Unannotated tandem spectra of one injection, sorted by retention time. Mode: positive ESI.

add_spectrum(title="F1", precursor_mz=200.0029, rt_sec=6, peak_list={100.9346: 100, 100.9805: 14, 102.0293: 22, 103.0937: 12, 105.0366: 20, 114.9605: 21, 117.0691: 29, 118.9154: 11, 119.0486: 29, 120.9619: 28, 121.0439: 31, 121.9710: 20, 122.9451: 24, 123.0028: 19, 123.0360: 19, 130.0594: 31, 134.0242: 18, 140.9086: 21, 145.0031: 16, 157.0563: 37, 184.1903: 11, 185.0361: 25})

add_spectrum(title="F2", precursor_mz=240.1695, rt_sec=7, peak_list={100.9311: 44, 105.9571: 29, 107.0812: 22, 108.9741: 52, 110.0935: 100, 112.9692: 28, 113.9741: 52, 114.9579: 68, 114.9834: 30, 116.9761: 30, 120.9507: 33, 122.0927: 27, 124.8948: 23, 125.0673: 28, 127.9470: 35, 129.9005: 30, 130.9393: 23, 134.8999: 21, 148.1144: 22, 152.9084: 27, 155.1155: 19, 178.0617: 24})

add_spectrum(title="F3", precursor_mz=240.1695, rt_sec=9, peak_list={100.9367: 82, 103.0558: 27, 105.0726: 25, 107.0476: 42, 107.0727: 27, 109.9771: 49, 110.0964: 75, 112.9629: 48, 113.9632: 35, 114.9451: 22, 114.9856: 38, 116.9928: 74, 119.0965: 18, 120.9504: 100, 122.9565: 30, 134.0435: 18, 136.0364: 34, 136.9973: 19, 138.9889: 21, 155.1172: 48, 158.0871: 24, 179.1331: 38})

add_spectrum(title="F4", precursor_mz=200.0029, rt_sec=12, peak_list={100.9319: 100, 101.0029: 13, 101.0337: 46, 102.8904: 14, 105.0631: 17, 105.0873: 14, 109.8636: 13, 110.9448: 23, 112.9600: 39, 114.9674: 14, 123.8897: 43, 123.9258: 16, 127.0442: 13, 128.0709: 27, 130.0245: 49, 130.0833: 14, 140.0487: 42, 140.1161: 12, 144.0823: 31, 152.0529: 22, 156.0972: 14, 184.1114: 15})

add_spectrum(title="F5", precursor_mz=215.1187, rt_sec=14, peak_list={100.9280: 100, 105.0651: 21, 105.0805: 16, 113.0207: 23, 113.0464: 17, 116.9684: 60, 116.9869: 43, 118.0743: 27, 120.9530: 74, 121.0985: 19, 123.0776: 16, 124.8977: 21, 126.0329: 40, 126.1601: 14, 127.0218: 24, 127.0532: 56, 127.0849: 12, 132.9364: 18, 133.9240: 16, 135.0603: 51, 138.8859: 29, 189.0622: 27})

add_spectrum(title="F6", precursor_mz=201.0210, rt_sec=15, peak_list={100.9312: 53, 100.9567: 67, 102.9411: 59, 104.0485: 54, 106.0676: 88, 109.0692: 53, 112.9896: 62, 113.0783: 53, 116.9741: 29, 121.9651: 57, 121.9945: 21, 122.9607: 47, 123.0831: 73, 123.1051: 26, 129.0499: 24, 131.0689: 63, 132.0769: 100, 132.1337: 26, 134.8974: 18, 156.0889: 77, 185.1197: 35, 197.9363: 17})

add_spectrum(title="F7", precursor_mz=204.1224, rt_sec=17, peak_list={100.9366: 50, 101.0278: 27, 101.0719: 24, 102.0366: 33, 102.0848: 19, 102.9975: 100, 103.0699: 31, 105.0670: 54, 109.0702: 32, 113.9636: 36, 117.0602: 19, 118.0577: 25, 118.0776: 23, 121.0901: 21, 124.9524: 22, 129.0085: 22, 143.8596: 42, 145.0882: 41, 146.0985: 57, 147.0955: 58, 152.0483: 20, 189.0623: 21})

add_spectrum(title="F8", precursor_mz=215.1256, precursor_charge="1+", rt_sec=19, peak_list={100.9549: 34, 109.0627: 75, 111.0821: 33, 112.9811: 41, 114.9838: 87, 115.0552: 38, 119.0825: 48, 120.9505: 82, 121.0912: 47, 122.9520: 81, 123.0807: 43, 125.8702: 62, 128.0216: 38, 130.8940: 71, 132.0478: 34, 132.0902: 34, 133.9297: 100, 139.8717: 43, 144.0796: 42, 145.0832: 35, 151.8706: 54, 184.0866: 49})

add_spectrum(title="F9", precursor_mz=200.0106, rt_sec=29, peak_list={100.9321: 100, 100.9629: 22, 101.0413: 51, 101.0597: 44, 106.9256: 21, 107.0797: 17, 109.1044: 20, 112.9642: 25, 112.9921: 20, 116.9752: 87, 117.0086: 28, 118.0697: 40, 118.9332: 22, 122.8615: 29, 128.0421: 73, 128.0760: 52, 130.1007: 31, 133.1110: 20, 140.8933: 21, 149.0143: 68, 154.9980: 17, 183.9301: 19})

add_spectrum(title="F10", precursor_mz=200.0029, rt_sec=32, peak_list={100.9318: 100, 106.0605: 23, 106.0832: 17, 112.9723: 18, 113.9606: 48, 113.9930: 15, 114.9717: 38, 114.9962: 20, 115.0553: 29, 115.9849: 23, 116.9252: 20, 120.9503: 51, 121.0371: 36, 127.0454: 30, 128.0563: 58, 142.0007: 28, 147.0247: 28, 147.0561: 22, 152.9249: 17, 156.0734: 19, 157.0942: 19, 171.0952: 26})

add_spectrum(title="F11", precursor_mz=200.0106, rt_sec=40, peak_list={100.9319: 100, 101.9438: 46, 107.0577: 40, 108.9712: 49, 109.0062: 17, 109.0597: 22, 112.9505: 31, 112.9759: 22, 113.9665: 54, 116.9764: 60, 118.9895: 19, 120.9582: 17, 123.0974: 18, 123.1196: 23, 124.0129: 21, 124.0888: 24, 125.0124: 42, 125.0418: 28, 130.0562: 24, 132.0921: 32, 143.0597: 22, 159.0233: 17})

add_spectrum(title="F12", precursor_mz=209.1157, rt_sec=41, peak_list={103.0003: 98, 103.9979: 40, 104.0556: 30, 105.0266: 30, 105.0714: 38, 107.0608: 29, 107.0932: 29, 107.9309: 22, 109.0622: 76, 110.9589: 36, 118.9222: 58, 120.9465: 34, 123.0392: 35, 127.9437: 69, 128.0682: 25, 134.8900: 69, 135.9093: 28, 136.8974: 20, 140.0555: 100, 145.0589: 25, 164.0457: 27, 166.0687: 47})

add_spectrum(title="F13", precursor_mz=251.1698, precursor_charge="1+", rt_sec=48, peak_list={105.0703: 35, 107.0480: 35, 108.0776: 69, 111.0498: 47, 111.9383: 60, 113.9649: 39, 115.0532: 98, 116.9883: 37, 118.9187: 51, 122.0933: 40, 123.0798: 35, 124.0459: 44, 128.9367: 57, 130.0567: 56, 132.9733: 36, 134.8903: 100, 134.9978: 40, 135.0862: 55, 136.0673: 42, 148.9095: 71, 154.9086: 43, 192.9038: 35})

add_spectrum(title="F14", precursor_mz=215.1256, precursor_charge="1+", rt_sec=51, peak_list={109.0920: 25, 111.0776: 49, 111.1018: 31, 111.8936: 41, 114.0362: 32, 114.9588: 21, 115.0588: 34, 117.0034: 65, 118.9761: 28, 119.0839: 24, 120.9500: 33, 120.9825: 41, 122.9397: 53, 130.0709: 90, 130.1050: 27, 134.8997: 27, 134.9277: 24, 143.0604: 32, 144.0373: 19, 146.0976: 100, 146.1343: 30, 192.8730: 44})

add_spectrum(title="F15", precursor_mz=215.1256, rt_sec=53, peak_list={100.9277: 100, 100.9591: 70, 103.0550: 46, 103.0811: 35, 105.0769: 23, 107.0854: 66, 107.1091: 26, 108.0815: 23, 109.0985: 85, 109.1235: 25, 120.9511: 47, 120.9714: 40, 121.0851: 31, 121.9700: 58, 123.0838: 33, 123.1029: 22, 131.9300: 62, 140.9471: 44, 142.0257: 92, 160.1224: 27, 169.0440: 49, 209.7638: 33})

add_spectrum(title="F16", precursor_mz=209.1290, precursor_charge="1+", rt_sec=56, peak_list={101.9719: 32, 102.0328: 52, 103.9381: 73, 104.9550: 56, 105.0268: 58, 105.0645: 70, 105.0816: 60, 108.0678: 37, 115.0460: 28, 116.9893: 72, 117.0253: 41, 120.0751: 100, 121.0807: 50, 124.1086: 60, 124.1355: 29, 128.0421: 25, 129.0438: 51, 138.0872: 23, 139.0535: 43, 142.0511: 45, 152.8959: 38, 156.0327: 24})

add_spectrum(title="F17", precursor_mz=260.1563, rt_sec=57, peak_list={100.9318: 45, 104.0501: 38, 105.0516: 38, 109.0976: 40, 110.9529: 36, 110.9771: 57, 114.9737: 40, 114.9947: 33, 116.9283: 51, 116.9690: 46, 117.0061: 30, 119.0876: 54, 119.9654: 36, 120.9509: 31, 121.0695: 58, 121.9470: 47, 123.0767: 100, 137.0912: 44, 140.9518: 78, 146.9534: 30, 150.0854: 49, 181.0694: 34})

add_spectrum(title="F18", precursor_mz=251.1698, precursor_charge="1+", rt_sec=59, peak_list={101.9472: 34, 102.9795: 35, 107.0881: 50, 108.9107: 71, 111.0403: 63, 115.0509: 54, 117.0673: 52, 119.9783: 35, 120.0888: 51, 121.0275: 39, 128.0516: 37, 131.0843: 79, 134.8896: 86, 136.0356: 99, 136.0745: 95, 137.0795: 89, 146.8462: 38, 151.0390: 43, 152.8994: 100, 175.0790: 53, 185.8831: 54, 193.0804: 43})

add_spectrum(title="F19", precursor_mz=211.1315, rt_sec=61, peak_list={106.9404: 15, 109.0591: 56, 109.1180: 18, 111.0381: 39, 111.0835: 13, 115.0475: 100, 122.0905: 29, 123.0710: 20, 125.9452: 13, 131.9258: 52, 131.9549: 35, 134.0797: 27, 134.1225: 23, 138.9636: 17, 139.9638: 31, 140.0558: 36, 140.0803: 24, 167.0808: 18, 168.1663: 13, 169.1032: 13})

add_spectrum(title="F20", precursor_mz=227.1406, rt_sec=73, peak_list={100.9543: 100, 101.9665: 42, 106.9711: 20, 107.0468: 21, 107.0854: 18, 111.9944: 17, 116.9717: 27, 117.0588: 17, 118.9154: 32, 122.0622: 46, 122.0883: 25, 123.0762: 46, 124.1068: 23, 132.8966: 19, 133.0718: 18, 135.0844: 29, 142.0213: 49, 143.0673: 27, 153.0369: 27, 183.0909: 19, 186.1139: 17, 210.0454: 21})

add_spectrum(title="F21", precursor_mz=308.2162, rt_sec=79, peak_list={103.0328: 13, 103.0880: 23, 107.0803: 19, 107.0961: 12, 109.0811: 13, 111.0711: 18, 112.1110: 100, 114.0934: 59, 116.9464: 14, 119.0064: 18, 123.0707: 22, 129.1277: 19, 129.8755: 21, 136.9291: 12, 137.0835: 12, 138.9884: 14, 139.0820: 13, 160.9302: 13, 196.1002: 25, 204.1243: 13, 214.9673: 12, 290.8212: 15})

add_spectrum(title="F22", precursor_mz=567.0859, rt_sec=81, peak_list={101.0690: 78, 102.0537: 44, 106.0518: 38, 110.0727: 37, 115.0855: 23, 129.0621: 28, 129.1040: 100, 141.0703: 29, 185.0867: 15, 185.1217: 24, 203.1006: 30, 224.1302: 16, 225.1118: 15, 230.1395: 18, 240.1348: 35, 243.0750: 22, 286.0944: 15, 306.1543: 20, 323.1685: 28, 327.1579: 19, 341.1342: 17, 504.1977: 18})

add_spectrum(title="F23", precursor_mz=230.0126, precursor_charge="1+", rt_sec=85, peak_list={100.9321: 100, 100.9976: 5, 101.0205: 6, 102.9542: 27, 103.0159: 7, 107.0848: 4, 109.0628: 5, 110.0787: 5, 112.0831: 5, 112.1033: 4, 113.9619: 5, 114.9431: 6, 116.9414: 5, 126.9697: 5, 129.0167: 5, 131.9276: 11, 132.8977: 9, 134.0687: 11, 143.0146: 5, 169.1255: 4, 174.8246: 7, 179.9994: 9})

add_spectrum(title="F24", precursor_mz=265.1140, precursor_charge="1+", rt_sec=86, peak_list={100.9309: 7, 102.9374: 5, 108.9601: 7, 108.9853: 5, 110.0752: 6, 112.0513: 5, 113.0297: 42, 114.0367: 7, 115.0211: 14, 122.0717: 100, 123.0787: 15, 126.0354: 20, 127.0381: 15, 129.0579: 5, 138.9566: 6, 144.0458: 57, 145.0527: 9, 163.9882: 5, 174.8777: 5, 175.0862: 8, 179.9023: 5, 190.8122: 5})

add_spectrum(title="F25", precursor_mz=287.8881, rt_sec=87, peak_list={100.9341: 67, 108.9695: 13, 110.0712: 27, 110.9825: 17, 111.0877: 19, 111.9595: 15, 111.9879: 14, 113.9960: 14, 120.0687: 13, 124.9473: 11, 128.8717: 100, 128.9212: 12, 128.9704: 16, 131.0434: 16, 138.0439: 13, 138.9668: 11, 140.9121: 34, 140.9522: 11, 145.9223: 16, 149.0794: 16, 156.8608: 38, 177.0659: 14})

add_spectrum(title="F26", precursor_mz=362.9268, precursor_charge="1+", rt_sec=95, peak_list={104.1070: 18, 105.1029: 9, 110.9298: 9, 112.9619: 10, 116.0693: 8, 120.0068: 7, 132.0013: 19, 160.0319: 9, 162.0144: 5, 164.9253: 100, 164.9733: 18, 165.0326: 6, 166.9211: 6, 169.9890: 35, 177.0600: 12, 180.8997: 18, 186.9115: 30, 188.9146: 5, 189.0298: 10, 191.0791: 10, 202.8989: 5, 219.0871: 14})

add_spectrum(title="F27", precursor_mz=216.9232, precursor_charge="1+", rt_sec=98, peak_list={104.1057: 100, 115.9309: 12, 118.0448: 12, 170.8854: 14, 171.2185: 20, 186.9704: 12, 189.1369: 12, 198.8230: 13})

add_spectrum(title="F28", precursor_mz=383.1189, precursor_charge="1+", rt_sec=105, peak_list={112.9593: 23, 116.0295: 13, 119.9981: 34, 132.9878: 31, 136.0646: 25, 140.0685: 21, 140.9880: 35, 150.0132: 46, 150.0526: 17, 151.0027: 15, 154.9650: 15, 158.1099: 56, 158.1416: 18, 164.0335: 14, 164.9296: 57, 169.9788: 15, 173.0265: 16, 186.9041: 14, 188.0523: 15, 203.0522: 100, 204.0561: 18, 229.1563: 47})

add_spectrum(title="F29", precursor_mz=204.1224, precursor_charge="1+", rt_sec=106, peak_list={100.0306: 9, 102.0901: 70, 103.0442: 14, 103.1023: 11, 104.9831: 9, 105.0477: 12, 110.0513: 18, 110.0722: 8, 120.0722: 26, 129.0795: 100, 129.1395: 11, 130.0848: 32, 135.0886: 54, 140.9775: 9, 144.0991: 42, 149.1107: 15, 163.1309: 15, 179.1119: 18, 200.9471: 9, 201.0097: 9})

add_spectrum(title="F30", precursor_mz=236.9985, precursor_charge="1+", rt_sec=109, peak_list={103.0568: 81, 103.0885: 16, 104.0387: 28, 107.0499: 19, 111.0050: 23, 118.0892: 15, 120.0751: 100, 120.1000: 35, 123.0416: 68, 123.0839: 57, 125.0104: 33, 125.0640: 14, 126.0887: 35, 128.0426: 42, 136.0657: 22, 136.1062: 15, 137.0818: 35, 140.0428: 54, 157.0653: 27, 167.0605: 48, 167.1034: 24, 213.7843: 15})

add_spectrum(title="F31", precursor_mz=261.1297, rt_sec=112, peak_list={104.1069: 100, 105.1087: 6, 118.0869: 20, 143.1152: 8, 144.1006: 12})

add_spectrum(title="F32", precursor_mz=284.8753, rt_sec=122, peak_list={103.9463: 11, 107.0812: 13, 110.0684: 13, 112.0494: 100, 113.0335: 15, 113.9591: 36, 113.9949: 14, 118.0892: 60, 119.0844: 18, 122.9717: 18, 127.0999: 25, 134.8918: 13, 136.0111: 14, 136.9260: 11, 144.1053: 25, 152.8570: 28, 153.0365: 25, 156.0751: 14, 158.1143: 16, 159.1087: 22, 164.9208: 69, 167.0134: 27})

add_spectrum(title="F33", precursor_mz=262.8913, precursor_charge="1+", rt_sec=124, peak_list={102.0287: 37, 102.9959: 50, 103.0370: 45, 104.1042: 28, 105.0591: 20, 112.1104: 16, 115.0003: 26, 117.0588: 22, 118.0761: 100, 118.9167: 34, 120.0747: 38, 120.9211: 26, 128.0578: 19, 130.0669: 53, 131.0258: 17, 143.0730: 34, 146.0581: 48, 148.9060: 31, 151.0530: 27, 158.9088: 16, 159.8708: 16, 166.9226: 21})

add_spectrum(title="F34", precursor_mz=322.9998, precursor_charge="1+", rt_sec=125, peak_list={103.0134: 67, 105.0773: 29, 106.0208: 42, 107.0443: 53, 113.9600: 28, 114.9452: 31, 115.0042: 32, 118.0854: 36, 122.9828: 41, 124.9400: 56, 126.9985: 41, 134.8862: 34, 137.9843: 42, 140.0641: 33, 142.0226: 35, 151.9416: 49, 155.0482: 31, 164.9216: 100, 166.9946: 32, 180.8889: 61, 190.0374: 85, 225.1146: 45})

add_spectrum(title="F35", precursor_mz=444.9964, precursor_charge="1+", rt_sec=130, peak_list={118.0613: 26, 119.0644: 8, 120.0749: 7, 130.0600: 7, 132.0821: 27, 136.9206: 7, 142.9379: 33, 143.0714: 14, 144.0800: 40, 144.1236: 6, 146.0589: 100, 147.0596: 17, 159.0880: 10, 164.9205: 27, 180.9023: 13, 187.0096: 6, 188.0718: 94, 189.0718: 19, 199.0508: 7, 243.0500: 6, 247.0663: 6, 332.7711: 6})

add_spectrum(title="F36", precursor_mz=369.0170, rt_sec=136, peak_list={103.0112: 43, 108.9524: 40, 113.0691: 28, 114.0667: 45, 114.9433: 29, 130.0529: 37, 134.8848: 47, 136.0863: 48, 142.9362: 37, 145.0991: 30, 155.1084: 62, 158.0151: 38, 164.9221: 100, 164.9532: 28, 168.9905: 62, 176.0442: 27, 186.0074: 42, 206.0450: 30, 232.8694: 40, 295.0531: 32, 300.8065: 32, 312.1480: 40})

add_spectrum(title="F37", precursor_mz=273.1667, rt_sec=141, peak_list={100.9301: 94, 100.9675: 43, 105.0653: 56, 106.9804: 36, 107.0482: 43, 113.9585: 100, 116.0684: 54, 118.0846: 30, 119.0417: 30, 121.0594: 34, 121.0967: 29, 123.0481: 34, 123.0805: 33, 128.9523: 31, 136.9281: 36, 140.9577: 53, 141.0087: 35, 144.0949: 76, 145.0591: 50, 148.9075: 39, 152.8990: 72, 215.0814: 31})

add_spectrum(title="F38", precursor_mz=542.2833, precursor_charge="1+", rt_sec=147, peak_list={102.0582: 38, 110.0942: 24, 129.1075: 25, 139.0922: 32, 148.0388: 26, 157.0979: 32, 164.9181: 31, 168.1138: 24, 173.1254: 21, 180.8911: 44, 181.1014: 93, 185.0880: 41, 195.1041: 22, 199.1049: 83, 200.1097: 26, 208.1390: 32, 209.0936: 63, 219.1411: 36, 268.9389: 28, 287.0586: 72, 300.1525: 22, 316.1917: 100})

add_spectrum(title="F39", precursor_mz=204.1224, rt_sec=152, peak_list={100.9360: 7, 101.0077: 6, 103.0437: 9, 112.1099: 18, 113.1156: 6, 115.0555: 73, 116.0562: 43, 117.0606: 82, 118.0664: 100, 119.0746: 10, 122.0940: 6, 127.0548: 22, 130.0689: 18, 131.0647: 15, 132.0380: 8, 132.0820: 29, 132.9176: 7, 142.0670: 25, 143.0747: 55, 146.0938: 10, 147.0578: 8, 170.0579: 7})

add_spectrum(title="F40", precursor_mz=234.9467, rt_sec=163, peak_list={100.9611: 29, 101.0253: 33, 102.0432: 39, 102.9982: 50, 108.0831: 30, 115.0508: 73, 116.9930: 34, 118.0842: 50, 118.9154: 31, 123.0569: 26, 130.0592: 36, 132.0824: 31, 134.8876: 100, 134.9211: 30, 135.8913: 37, 137.0786: 27, 152.9025: 45, 156.0638: 31, 164.0457: 57, 194.0790: 24, 219.9808: 35, 220.0377: 26})

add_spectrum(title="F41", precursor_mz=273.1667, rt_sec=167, peak_list={102.9833: 49, 105.0322: 42, 108.0477: 24, 109.0691: 39, 109.0962: 41, 111.0779: 34, 113.9620: 100, 115.0536: 47, 119.0813: 47, 122.9414: 49, 123.0649: 25, 124.9494: 28, 128.0553: 31, 134.8932: 43, 135.0873: 29, 136.9259: 31, 140.9545: 54, 142.9349: 42, 144.0865: 65, 148.9046: 26, 150.9920: 26, 186.1039: 24})

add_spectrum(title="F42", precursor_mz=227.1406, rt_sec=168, peak_list={100.9284: 45, 100.9513: 88, 100.9858: 21, 101.0319: 55, 102.9536: 31, 107.0474: 26, 108.9567: 26, 109.0614: 100, 112.0481: 35, 113.9365: 25, 113.9578: 30, 114.0506: 53, 119.0185: 39, 122.9117: 27, 123.0759: 23, 125.0670: 52, 130.0671: 35, 137.0858: 26, 153.0516: 29, 171.0697: 50, 176.0431: 45, 200.0956: 25})

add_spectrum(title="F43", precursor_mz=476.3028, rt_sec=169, peak_list={112.0660: 64, 116.0692: 75, 116.0944: 31, 118.0553: 34, 120.0815: 77, 120.1029: 44, 123.0499: 71, 130.1014: 60, 132.0751: 60, 135.0937: 35, 142.0350: 38, 153.0841: 35, 158.9337: 100, 161.0836: 49, 187.0732: 33, 207.9591: 62, 208.0592: 36, 211.9053: 57, 225.0631: 45, 230.8511: 89, 231.0053: 38, 252.0403: 37})

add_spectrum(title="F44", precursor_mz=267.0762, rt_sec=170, peak_list={102.9947: 40, 105.0279: 44, 105.0651: 44, 107.0690: 40, 109.0699: 67, 111.0754: 71, 112.9947: 50, 113.0324: 37, 113.9624: 47, 115.0499: 48, 118.9978: 35, 119.0448: 46, 119.0774: 60, 120.9634: 88, 121.0678: 81, 123.0081: 100, 123.0543: 51, 130.0817: 62, 134.8929: 43, 134.9740: 63, 146.9808: 50, 174.0957: 64})

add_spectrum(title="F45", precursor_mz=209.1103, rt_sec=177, peak_list={103.0017: 73, 105.0681: 97, 106.0663: 100, 107.0695: 55, 108.0794: 90, 109.0786: 29, 112.9493: 29, 117.0647: 55, 118.9115: 38, 120.0798: 53, 121.1040: 31, 123.0381: 79, 133.0439: 77, 133.0739: 68, 134.8886: 81, 135.0885: 56, 136.0793: 39, 147.0039: 83, 151.0431: 33, 160.0144: 36, 182.0563: 43, 194.0807: 34})

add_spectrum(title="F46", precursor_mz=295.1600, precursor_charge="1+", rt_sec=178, peak_list={101.0185: 37, 109.0795: 69, 110.0944: 79, 111.0436: 74, 114.0142: 87, 116.9626: 100, 116.9920: 83, 123.0550: 45, 131.0803: 81, 136.0739: 73, 136.9314: 73, 136.9508: 56, 140.9584: 61, 148.9824: 46, 149.9938: 46, 151.0537: 40, 157.0100: 62, 160.0319: 80, 166.0595: 37, 177.0588: 56, 184.8934: 43, 202.0854: 71})

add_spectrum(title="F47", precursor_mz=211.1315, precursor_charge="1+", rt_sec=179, peak_list={100.9320: 39, 104.9681: 25, 105.0326: 20, 105.0679: 29, 105.0869: 19, 107.0437: 15, 110.0713: 17, 111.0761: 34, 115.8702: 19, 115.9731: 25, 124.1033: 15, 124.9522: 31, 131.9267: 16, 132.9997: 46, 134.8909: 100, 136.8828: 20, 139.0567: 29, 140.0483: 36, 141.0728: 35, 142.0624: 35, 151.1024: 24, 168.0609: 34})

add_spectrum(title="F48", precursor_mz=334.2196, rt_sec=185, peak_list={103.0536: 79, 107.0851: 70, 109.0741: 46, 110.9474: 53, 111.0458: 41, 113.9369: 67, 115.9731: 45, 117.0653: 52, 118.9293: 35, 123.0521: 88, 125.1026: 100, 129.0676: 42, 136.0721: 35, 153.0207: 51, 155.0370: 45, 158.0406: 55, 173.0900: 60, 181.0650: 54, 206.8212: 47, 215.1255: 56, 271.1321: 51, 275.1278: 45})

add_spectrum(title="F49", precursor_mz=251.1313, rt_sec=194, peak_list={104.0485: 12, 105.0671: 18, 110.0625: 10, 114.9594: 6, 116.9889: 7, 117.0652: 8, 118.0660: 48, 118.9143: 8, 119.0839: 23, 119.1249: 6, 120.0436: 36, 123.0511: 12, 128.0509: 11, 130.0632: 10, 130.9891: 6, 132.0472: 28, 134.8943: 6, 146.0599: 100, 147.0643: 11, 147.0856: 6, 148.9882: 5, 174.0361: 6})

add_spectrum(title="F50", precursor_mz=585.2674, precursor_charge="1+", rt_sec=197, peak_list={120.0428: 8, 126.0503: 6, 127.0886: 100, 127.1560: 8, 128.0907: 12, 130.0636: 8, 132.0845: 10, 155.0831: 37, 159.0801: 9, 199.1096: 11, 200.1122: 7, 211.1033: 10, 240.0889: 7, 270.1063: 7, 315.1579: 7, 334.1420: 6, 336.1488: 9, 342.1467: 7, 353.0499: 9, 431.7602: 7, 455.0778: 7, 487.1785: 12})

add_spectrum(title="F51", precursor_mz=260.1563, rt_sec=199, peak_list={100.9394: 24, 102.0576: 31, 103.0059: 35, 107.0843: 93, 111.0066: 41, 111.0432: 41, 119.0456: 81, 119.0863: 83, 120.9724: 25, 121.0931: 29, 122.0672: 29, 123.0835: 100, 125.0158: 29, 131.0717: 51, 132.0859: 32, 138.0696: 44, 139.0293: 24, 140.9545: 49, 142.0743: 23, 144.0834: 34, 160.0840: 28, 180.9596: 33})

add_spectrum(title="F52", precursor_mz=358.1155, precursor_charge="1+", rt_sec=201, peak_list={106.0770: 46, 107.0849: 44, 113.0567: 100, 113.9809: 37, 114.9548: 60, 120.0783: 51, 125.0930: 79, 127.0335: 42, 131.0880: 38, 131.9231: 62, 133.0606: 39, 136.0787: 37, 138.0473: 36, 157.1040: 33, 169.8927: 35, 182.0971: 32, 185.0975: 36, 198.0989: 45, 198.8977: 40, 210.1105: 36, 211.1265: 54, 285.1630: 45})

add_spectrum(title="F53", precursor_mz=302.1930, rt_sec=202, peak_list={102.0260: 30, 105.0671: 100, 108.0821: 33, 109.0714: 52, 111.0420: 82, 114.9493: 62, 115.0464: 47, 117.0755: 58, 122.9878: 61, 125.0159: 37, 135.0238: 37, 137.0969: 32, 149.0941: 44, 149.9780: 35, 150.0581: 53, 160.0877: 42, 161.0526: 31, 166.9703: 74, 167.0372: 47, 195.8927: 28, 197.0368: 31, 208.0598: 42})

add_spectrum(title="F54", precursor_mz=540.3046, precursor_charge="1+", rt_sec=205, peak_list={100.0698: 17, 111.9803: 25, 118.0838: 20, 118.1007: 19, 140.1392: 18, 153.0602: 15, 168.1168: 22, 169.1294: 72, 170.1316: 22, 178.0468: 14, 181.0590: 13, 185.0854: 44, 187.0677: 14, 189.0865: 17, 193.0129: 27, 213.0878: 100, 231.0903: 26, 287.0591: 42, 287.1224: 14, 289.0526: 19, 438.1741: 15, 481.1205: 14})

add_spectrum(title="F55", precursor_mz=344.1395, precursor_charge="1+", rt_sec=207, peak_list={101.0220: 42, 106.9622: 56, 109.0682: 35, 115.0687: 100, 120.9506: 48, 121.0471: 40, 121.0918: 67, 123.0720: 37, 133.9795: 46, 135.0813: 38, 139.0696: 48, 139.1105: 54, 141.9704: 58, 145.0034: 92, 145.0310: 41, 158.0424: 84, 170.0252: 43, 184.0916: 44, 193.8972: 68, 198.9353: 41, 228.8760: 43, 228.8992: 36})

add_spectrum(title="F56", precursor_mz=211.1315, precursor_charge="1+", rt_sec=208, peak_list={105.0677: 45, 106.9925: 37, 108.0540: 43, 109.0997: 28, 113.0568: 31, 113.9623: 60, 115.0518: 38, 118.0701: 91, 120.0685: 88, 124.1095: 64, 124.1459: 31, 128.8960: 28, 130.0616: 100, 130.0910: 48, 134.0571: 31, 134.9886: 34, 136.9003: 30, 138.9322: 36, 139.0550: 91, 142.0738: 60, 147.0780: 34, 164.0403: 50})

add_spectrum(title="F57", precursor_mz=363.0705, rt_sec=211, peak_list={110.9821: 6, 111.0421: 11, 114.0667: 100, 120.0794: 6, 122.0553: 6, 123.0549: 8, 130.0672: 8, 131.9560: 7, 136.9662: 9, 137.0398: 11, 137.0719: 7, 157.8861: 8, 166.0775: 6, 167.0640: 14, 173.0280: 6, 173.1341: 10, 187.0140: 7, 189.0292: 13, 191.9932: 17, 202.9269: 6, 226.0606: 7, 284.0837: 8})

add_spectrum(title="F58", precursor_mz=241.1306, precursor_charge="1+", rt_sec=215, peak_list={100.9323: 100, 101.9308: 29, 104.9572: 32, 107.0521: 46, 107.0800: 83, 108.0468: 66, 109.0655: 32, 110.1015: 40, 110.9845: 40, 112.9672: 35, 119.0823: 50, 120.9503: 51, 121.0188: 33, 121.9849: 37, 123.0763: 83, 125.0572: 50, 129.0627: 61, 134.0748: 43, 154.1144: 43, 155.0636: 40, 158.1119: 28, 190.8519: 44})

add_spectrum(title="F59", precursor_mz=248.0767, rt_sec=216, peak_list={104.0482: 8, 118.0642: 26, 120.0433: 27, 128.0497: 14, 132.0432: 20, 143.0721: 5, 146.0593: 100, 156.0796: 4, 186.0370: 11})

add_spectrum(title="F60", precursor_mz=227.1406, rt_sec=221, peak_list={100.1092: 26, 100.9279: 92, 100.9547: 41, 105.0678: 97, 105.1110: 21, 107.0471: 100, 109.0699: 17, 110.1005: 17, 110.9437: 15, 112.0548: 34, 116.0548: 45, 116.9910: 29, 117.0172: 15, 119.0828: 33, 122.0640: 30, 133.9250: 17, 134.8857: 23, 142.0818: 26, 155.0486: 21, 157.0064: 32, 181.0820: 25, 184.0188: 34})

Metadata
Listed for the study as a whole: rat, mouse
MS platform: 6530 QTOF/MS
Preparation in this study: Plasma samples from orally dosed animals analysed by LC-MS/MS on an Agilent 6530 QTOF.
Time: 2 h
Material: plasma
Dataset: sildenafil oral dosing in vivo data at rat, mouse
Accession: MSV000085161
